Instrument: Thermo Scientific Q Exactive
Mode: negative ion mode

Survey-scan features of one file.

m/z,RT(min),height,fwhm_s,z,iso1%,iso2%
105.019,2.93,2.3e5,14,-,-,-
158.082,2.93,1.8e5,17,-,-,-
500.988,2.93,9.6e4,7,-,-,-
696.664,2.93,4.6e4,10,-,-,-
100.040,2.94,5.8e4,21,-,-,-
144.030,2.95,1.5e5,18,-,-,-
102.020,2.95,1.4e5,22,-,-,-
88.004,2.96,3.3e5,26,-,-,-
303.146,2.96,9.7e4,13,1,20,-
167.836,2.97,1.1e5,3,-,-,-
164.838,3.01,1.9e5,4,-,-,-
112.999,3.01,1.6e5,46,-,-,-
76.012,3.02,5.1e4,63,-,-,-
119.077,3.03,1.2e5,5,-,-,-
118.994,3.03,1.0e5,4,-,-,-
116.973,3.04,4.0e5,14,-,-,-
118.970,3.04,1.3e5,14,-,-,-
192.958,3.04,9.7e4,38,-,-,-
132.946,3.05,8.1e4,7,-,-,-
155.911,3.06,4.2e5,6,-,-,-
157.908,3.06,3.1e5,5,1,15,22
128.892,3.06,1.1e5,7,-,-,-
130.889,3.06,1.0e5,7,-,-,-
170.833,3.06,6.4e4,11,-,-,-
152.002,3.06,5.8e4,13,-,-,-
97.004,3.06,4.9e4,6,-,-,-
198.954,3.07,2.9e5,11,-,-,-
208.934,3.07,2.4e5,5,-,-,-
99.009,3.07,1.9e5,3,-,-,-
252.941,3.07,1.7e5,8,-,-,-
210.931,3.07,1.6e5,8,-,-,-
118.993,3.07,1.5e5,6,-,-,-
170.829,3.07,1.2e5,5,-,-,-
114.031,3.07,9.4e4,6,-,-,-
145.865,3.07,7.5e4,6,-,-,-
195.010,3.07,6.9e4,6,-,-,-
173.968,3.07,5.3e4,6,-,-,-
251.945,3.07,5.2e4,6,-,-,-
159.030,3.07,4.8e4,15,-,-,-
231.992,3.08,3.3e5,5,-,-,-
168.066,3.08,2.6e5,17,-,-,-
279.039,3.08,2.1e5,6,-,-,-
174.964,3.08,1.9e5,6,-,-,-
193.013,3.08,1.8e5,5,-,-,-
193.854,3.08,1.3e5,6,-,-,-
143.868,3.08,1.1e5,6,-,-,-
235.072,3.08,8.5e4,5,-,-,-
150.056,3.08,6.3e4,11,-,-,-
165.837,3.09,3.2e5,8,-,-,-
191.858,3.09,3.1e5,6,-,-,-
189.034,3.09,2.3e5,5,-,-,-
191.020,3.09,1.8e5,9,-,-,-
176.961,3.09,8.2e4,6,-,-,-
254.938,3.09,6.9e4,6,-,-,-
155.046,3.09,6.0e4,6,-,-,-
225.010,3.09,5.7e4,5,-,-,-
302.066,3.09,5.7e4,6,-,-,-
201.983,3.09,5.0e4,6,-,-,-
160.935,3.09,4.4e4,6,-,-,-
190.037,3.10,4.3e5,9,-,-,-
163.840,3.10,2.9e5,8,-,-,-
106.041,3.10,2.6e5,3,-,-,-
319.140,3.10,2.2e5,5,1,17,-
173.009,3.10,2.1e5,12,-,-,-
191.857,3.10,1.2e5,6,-,-,-
220.971,3.10,9.7e4,8,-,-,-
144.002,3.10,8.3e4,12,-,-,-
281.036,3.10,7.3e4,6,-,-,-
194.906,3.10,6.9e4,8,-,-,-
209.989,3.10,6.7e4,13,-,-,-
197.958,3.10,6.6e4,6,-,-,-
167.989,3.10,6.3e4,12,-,-,-
204.043,3.10,5.3e4,6,-,-,-
295.937,3.10,5.2e4,4,-,-,-
244.023,3.10,4.8e4,5,-,-,-
200.048,3.11,4.3e5,5,1,10,35
291.945,3.11,1.6e5,5,-,-,-
187.109,3.11,1.0e5,7,-,-,-
167.835,3.11,9.3e4,6,-,-,-
261.055,3.11,9.1e4,7,-,-,-
257.819,3.11,7.3e4,7,-,-,-
140.963,3.11,7.1e4,10,-,-,-
210.842,3.11,7.0e4,12,-,-,-
222.991,3.11,6.4e4,5,-,-,-
148.864,3.11,5.9e4,5,-,-,-
355.116,3.11,5.4e4,6,-,-,-
178.018,3.11,5.0e4,9,-,-,-
108.902,3.11,4.9e4,15,-,-,-
241.056,3.11,4.5e4,12,-,-,-
137.024,3.12,4.1e5,9,1,8,7
93.035,3.12,3.4e5,7,-,-,-
225.026,3.12,3.1e5,6,-,-,-
128.999,3.12,3.1e5,7,-,-,-
223.029,3.12,2.9e5,7,-,-,-
276.978,3.12,2.5e5,5,1,18,43
130.996,3.12,2.3e5,6,-,-,-
330.919,3.12,1.9e5,11,-,-,-
97.965,3.12,1.6e5,9,-,-,-
278.153,3.12,1.3e5,7,-,-,-
293.942,3.12,1.1e5,5,-,-,-
227.023,3.12,9.6e4,6,-,-,-
268.801,3.12,8.9e4,9,-,-,-
255.822,3.12,8.2e4,5,-,-,-
332.916,3.12,8.0e4,14,-,-,-
275.981,3.12,7.3e4,6,-,-,-
250.981,3.12,7.2e4,5,-,-,-
303.997,3.12,6.5e4,6,-,-,-
303.013,3.12,6.4e4,13,-,-,-
208.845,3.12,6.2e4,9,-,-,-
259.885,3.12,6.0e4,4,-,-,-
276.931,3.12,5.5e4,15,-,-,-
105.954,3.12,5.2e4,11,-,-,-
258.921,3.12,4.9e4,15,-,-,-
266.804,3.12,4.6e4,11,-,-,-
294.993,3.12,4.6e4,5,-,-,-
99.020,3.12,4.4e4,36,-,-,-
96.922,3.13,2.2e5,15,-,-,-
96.962,3.13,1.8e5,14,-,-,-
96.960,3.13,1.1e5,7,-,-,-
246.992,3.13,6.0e4,5,-,-,-
246.913,3.13,5.1e4,10,-,-,-
156.018,3.14,1.4e5,11,-,-,-
157.976,3.14,1.3e5,6,-,-,-
122.976,3.14,8.7e4,8,-,-,-
216.880,3.14,5.5e4,9,-,-,-
99.962,3.14,5.2e4,9,-,-,-
145.014,3.14,5.0e4,11,-,-,-
173.004,3.14,4.7e5,6,-,-,-
130.957,3.14,3.6e5,6,-,-,-
175.001,3.14,1.7e5,6,-,-,-
150.887,3.14,1.5e5,13,-,-,-
132.954,3.14,1.4e5,8,-,-,-
111.009,3.14,9.2e4,13,-,-,-
294.032,3.14,5.9e4,11,-,-,-
154.881,3.14,4.9e4,11,-,-,-
244.916,3.14,4.7e4,4,-,-,-
121.944,3.15,3.9e5,24,-,-,-
193.815,3.15,3.7e5,7,-,-,-
135.895,3.15,3.2e5,11,-,-,-
173.829,3.15,2.4e5,8,-,-,-
200.023,3.15,2.3e5,5,-,-,-
158.847,3.15,1.9e5,11,-,-,-
152.884,3.15,1.4e5,12,-,-,-
250.048,3.15,1.4e5,10,-,-,-
132.900,3.15,1.4e5,12,-,-,-
172.842,3.15,1.1e5,4,-,-,-
258.055,3.15,1.0e5,11,-,-,-
329.152,3.15,9.6e4,9,-,-,-
356.171,3.15,8.7e4,6,-,-,-
130.992,3.15,8.2e4,34,-,-,-
112.988,3.15,7.9e4,15,-,-,-
305.172,3.15,6.7e4,12,-,-,-
111.947,3.15,6.6e4,29,-,-,-
154.869,3.15,6.0e4,11,-,-,-
173.885,3.15,5.9e4,8,-,-,-
270.798,3.15,5.7e4,10,-,-,-
306.058,3.15,5.5e4,9,-,-,-
262.002,3.15,5.4e4,6,-,-,-
158.015,3.15,4.6e4,11,-,-,-
210.983,3.16,3.3e5,13,-,-,-
138.860,3.16,1.9e5,22,-,-,-
174.839,3.16,1.3e5,4,-,-,-
165.020,3.16,1.2e5,59,-,-,-
137.892,3.16,9.9e4,10,-,-,-
171.888,3.16,9.4e4,10,-,-,-
203.799,3.16,5.8e4,7,-,-,-
124.988,3.16,5.8e4,14,-,-,-
99.926,3.17,6.0e4,53,-,-,-
239.059,3.18,1.8e5,22,-,-,-
119.077,3.18,1.8e5,8,-,-,-
252.045,3.18,9.0e4,9,-,-,-
157.862,3.18,5.7e4,11,-,-,-
282.984,3.18,5.4e4,10,-,-,-
155.866,3.19,3.7e5,11,-,-,-
236.005,3.19,2.6e5,22,-,-,-
136.862,3.19,2.5e5,55,-,-,-
164.139,3.19,1.7e5,6,-,-,-
201.025,3.19,1.6e5,54,-,-,-
277.067,3.19,9.2e4,14,-,-,-
126.904,3.19,7.2e4,12,-,-,-
106.024,3.19,7.1e4,21,-,-,-
114.926,3.19,6.2e4,41,-,-,-
156.866,3.19,4.8e4,11,-,-,-
124.984,3.20,3.2e5,51,-,-,-
148.952,3.20,1.0e5,26,-,-,-
198.907,3.20,6.6e4,20,-,-,-
212.887,3.20,4.4e4,12,-,-,-
166.051,3.21,7.7e4,58,-,-,-
179.842,3.21,4.6e4,12,-,-,-
220.032,3.22,1.8e5,8,-,-,-
160.843,3.22,1.1e5,6,-,-,-
330.032,3.22,6.2e4,9,-,-,-
295.820,3.22,5.3e4,12,-,-,-
214.884,3.22,4.7e4,9,-,-,-
340.033,3.23,1.5e5,8,-,-,-
312.908,3.23,7.5e4,17,-,-,-
217.119,3.23,6.5e4,13,-,-,-
257.819,3.23,5.9e4,9,-,-,-
224.093,3.23,5.2e4,10,-,-,-
142.066,3.23,4.6e4,12,-,-,-
158.989,3.23,4.4e4,53,-,-,-
253.031,3.24,2.3e5,49,-,-,-
165.069,3.24,1.2e5,8,-,-,-
144.045,3.24,1.1e5,27,-,-,-
177.905,3.24,1.1e5,16,-,-,-
222.030,3.24,8.0e4,9,-,-,-
342.029,3.24,6.9e4,7,-,-,-
174.986,3.24,6.7e4,22,-,-,-
177.845,3.24,4.8e4,13,-,-,-
278.000,3.24,4.4e4,28,-,-,-
116.051,3.25,1.5e5,13,-,-,-
158.061,3.25,1.4e5,11,-,-,-
183.037,3.25,1.2e5,30,-,-,-
105.954,3.25,6.8e4,32,-,-,-
255.822,3.25,5.9e4,9,-,-,-
339.927,3.25,5.8e4,11,-,-,-
237.861,3.25,5.4e4,11,-,-,-
235.864,3.25,5.4e4,12,-,-,-
113.989,3.25,5.1e4,31,-,-,-
105.019,3.25,5.0e4,4,-,-,-
246.074,3.26,1.8e5,14,-,-,-
115.015,3.26,6.2e4,92,-,-,-
164.138,3.27,1.8e5,4,-,-,-
122.025,3.27,1.0e5,23,-,-,-
179.902,3.27,7.0e4,15,-,-,-
288.007,3.27,4.9e4,140,-,-,-
223.798,3.27,4.7e4,14,-,-,-
221.800,3.27,4.7e4,18,-,-,-
236.971,3.28,2.1e5,55,-,-,-
147.023,3.28,6.1e4,17,-,-,-
232.975,3.28,4.5e4,48,-,-,-
164.004,3.29,1.7e5,6,-,-,-
141.868,3.29,8.3e4,45,-,-,-
235.979,3.29,4.5e4,48,-,-,-
130.051,3.30,4.1e5,14,-,-,-
189.858,3.30,2.7e5,48,-,-,-
140.964,3.30,9.2e4,5,-,-,-
261.041,3.30,8.5e4,15,-,-,-
110.976,3.30,7.9e4,11,-,-,-
165.055,3.30,6.7e4,50,-,-,-
86.025,3.30,4.6e4,15,-,-,-
157.872,3.31,7.7e4,42,-,-,-
155.874,3.32,2.1e5,44,-,-,-
135.045,3.32,1.5e5,26,-,-,-
162.056,3.32,6.8e4,22,-,-,-
126.056,3.33,1.1e5,176,-,-,-
159.879,3.33,7.6e4,46,-,-,-
80.965,3.33,7.1e4,10,-,-,-
188.033,3.33,4.8e4,14,-,-,-
262.883,3.33,4.4e4,17,-,-,-
119.076,3.35,1.8e5,10,-,-,-
141.070,3.35,9.9e4,10,-,-,-
105.019,3.35,5.3e4,5,-,-,-
143.021,3.36,1.2e5,50,-,-,-
183.102,3.36,6.8e4,119,-,-,-
127.001,3.37,1.1e5,35,-,-,-
289.902,3.37,5.5e4,39,-,-,-
122.025,3.38,8.6e4,5,-,-,-
224.803,3.38,6.3e4,25,-,-,-
165.068,3.38,5.9e4,4,-,-,-
105.019,3.38,5.1e4,23,-,-,-
314.946,3.39,9.9e4,51,-,-,-
97.029,3.39,5.0e4,61,-,-,-
161.876,3.39,4.9e4,45,-,-,-
89.051,3.40,1.6e5,6,-,-,-
103.073,3.40,9.2e4,7,-,-,-
285.086,3.40,7.3e4,16,-,-,-
118.993,3.41,1.9e5,7,-,-,-
96.962,3.41,8.8e4,11,-,-,-
130.134,3.41,8.6e4,4,-,-,-
157.871,3.42,5.9e4,42,-,-,-
201.057,3.43,1.7e5,8,-,-,-
187.042,3.43,1.2e5,8,-,-,-
135.051,3.43,1.1e5,37,-,-,-
239.987,3.43,4.7e4,8,-,-,-
288.060,3.43,4.5e4,18,-,-,-
106.041,3.45,1.6e5,4,-,-,-
176.002,3.45,1.1e5,11,-,-,-
171.027,3.45,8.8e4,10,-,-,-
185.043,3.45,8.2e4,11,-,-,-
193.071,3.45,5.9e4,8,-,-,-
111.020,3.46,3.6e5,16,-,-,-
155.010,3.46,2.4e5,9,-,-,-
210.950,3.46,1.5e5,20,-,-,-
219.077,3.46,1.1e5,12,-,-,-
141.071,3.46,1.0e5,7,-,-,-
106.024,3.46,8.0e4,33,-,-,-
174.992,3.46,7.1e4,49,-,-,-
119.077,3.47,1.9e5,8,-,-,-
211.946,3.47,1.7e5,20,-,-,-
135.045,3.47,1.6e5,5,-,-,-
204.924,3.47,1.0e5,31,-,-,-
156.965,3.47,4.6e4,36,-,-,-
105.044,3.48,9.8e4,12,-,-,-
74.962,3.48,5.0e4,32,-,-,-
130.040,3.51,2.8e5,7,-,-,-
89.052,3.51,2.2e5,5,-,-,-
141.071,3.51,8.3e4,24,-,-,-
147.024,3.51,4.8e4,8,-,-,-
225.926,3.52,1.2e5,42,-,-,-
168.030,3.52,5.3e4,63,-,-,-
187.861,3.53,3.8e5,48,-,-,-
190.859,3.53,6.2e4,40,-,-,-
109.041,3.54,1.3e5,175,-,-,-
156.912,3.54,1.1e5,49,-,-,-
96.962,3.55,8.5e4,5,-,-,-
180.923,3.55,7.9e4,36,-,-,-
225.911,3.55,6.0e4,37,-,-,-
158.090,3.56,7.2e4,19,-,-,-
116.044,3.57,7.5e4,47,-,-,-
252.036,3.58,5.6e4,10,-,-,-
143.865,3.58,5.0e4,46,-,-,-
106.025,3.58,4.5e4,5,-,-,-
123.989,3.59,3.8e5,43,-,-,-
99.009,3.59,2.6e5,38,-,-,-
174.017,3.59,6.2e4,10,-,-,-
149.061,3.59,5.5e4,141,-,-,-
180.926,3.59,5.3e4,35,-,-,-
281.248,3.60,1.1e5,31,-,-,-
165.041,3.60,9.9e4,32,-,-,-
124.040,3.60,7.7e4,64,-,-,-
164.928,3.60,4.6e4,35,-,-,-
113.061,3.62,6.8e4,39,-,-,-
96.962,3.63,1.1e5,6,-,-,-
148.952,3.64,1.1e5,9,-,-,-
122.033,3.65,2.3e5,177,-,-,-
307.112,3.65,2.0e5,11,-,-,-
106.041,3.66,2.5e5,3,-,-,-
169.087,3.66,1.1e5,176,-,-,-
218.206,3.66,1.1e5,10,-,-,-
82.041,3.66,5.5e4,57,-,-,-
91.030,3.66,4.8e4,34,-,-,-
156.066,3.67,5.3e4,19,-,-,-
88.040,3.68,1.2e5,20,-,-,-
143.071,3.69,2.3e5,180,-,-,-
300.106,3.69,1.5e5,10,-,-,-
244.100,3.69,1.2e5,10,-,-,-
122.025,3.69,1.1e5,53,-,-,-
364.124,3.69,1.1e5,10,-,-,-
219.100,3.69,6.1e4,10,-,-,-
384.076,3.69,5.7e4,11,-,-,-
346.260,3.69,5.4e4,43,-,-,-
303.119,3.69,5.1e4,8,-,-,-
179.038,3.70,4.0e5,39,-,-,-
437.214,3.70,2.5e5,6,-,-,-
136.040,3.70,1.0e5,138,-,-,-
99.045,3.70,6.3e4,56,-,-,-
216.880,3.70,6.0e4,23,-,-,-
85.004,3.70,6.0e4,66,-,-,-
70.004,3.70,5.5e4,29,-,-,-
116.025,3.70,5.3e4,51,-,-,-
278.059,3.70,4.4e4,8,-,-,-
303.081,3.71,2.7e5,9,-,-,-
158.939,3.71,1.2e5,31,-,-,-
276.062,3.71,1.1e5,9,-,-,-
266.187,3.71,7.7e4,40,-,-,-
321.080,3.71,7.6e4,12,-,-,-
294.179,3.71,6.5e4,29,-,-,-
282.096,3.71,6.3e4,9,-,-,-
206.942,3.71,6.1e4,59,-,-,-
307.078,3.71,5.8e4,16,-,-,-
240.085,3.71,5.3e4,8,-,-,-
186.958,3.71,5.0e4,29,-,-,-
322.077,3.72,3.7e5,11,-,-,-
146.082,3.72,2.8e5,11,-,-,-
239.129,3.72,1.0e5,48,-,-,-
307.095,3.72,6.3e4,12,-,-,-
427.119,3.72,5.7e4,12,-,-,-
306.049,3.72,1.6e5,29,-,-,-
190.108,3.72,1.5e5,34,-,-,-
143.915,3.72,5.8e4,51,-,-,-
216.877,3.72,5.5e4,30,-,-,-
245.895,3.73,1.5e5,20,-,-,-
107.994,3.73,8.3e4,52,-,-,-
252.930,3.73,6.3e4,31,-,-,-
269.139,3.73,6.1e4,44,-,-,-
302.099,3.73,5.5e4,15,-,-,-
243.160,3.73,5.4e4,24,-,-,-
203.092,3.73,5.1e4,33,-,-,-
225.062,3.73,5.0e4,35,-,-,-
438.217,3.73,5.0e4,7,-,-,-
158.910,3.73,4.9e4,11,-,-,-
171.958,3.73,4.6e4,33,-,-,-
243.899,3.74,4.0e5,18,-,-,-
242.078,3.74,1.5e5,21,-,-,-
385.073,3.74,1.5e5,12,-,-,-
215.051,3.74,7.9e4,33,-,-,-
308.045,3.74,7.2e4,29,-,-,-
227.165,3.74,4.9e4,48,-,-,-
244.897,3.74,4.7e4,26,-,-,-
141.056,3.74,4.6e4,177,-,-,-
165.041,3.75,9.3e4,10,-,-,-
162.960,3.75,4.5e4,23,-,-,-
130.102,3.76,5.5e4,42,-,-,-
313.078,3.76,4.7e4,53,-,-,-
215.015,3.76,4.6e4,52,-,-,-
223.020,3.77,1.3e5,41,-,-,-
185.082,3.77,1.2e5,42,-,-,-
131.042,3.77,4.7e4,43,-,-,-
214.880,3.78,1.4e5,35,-,-,-
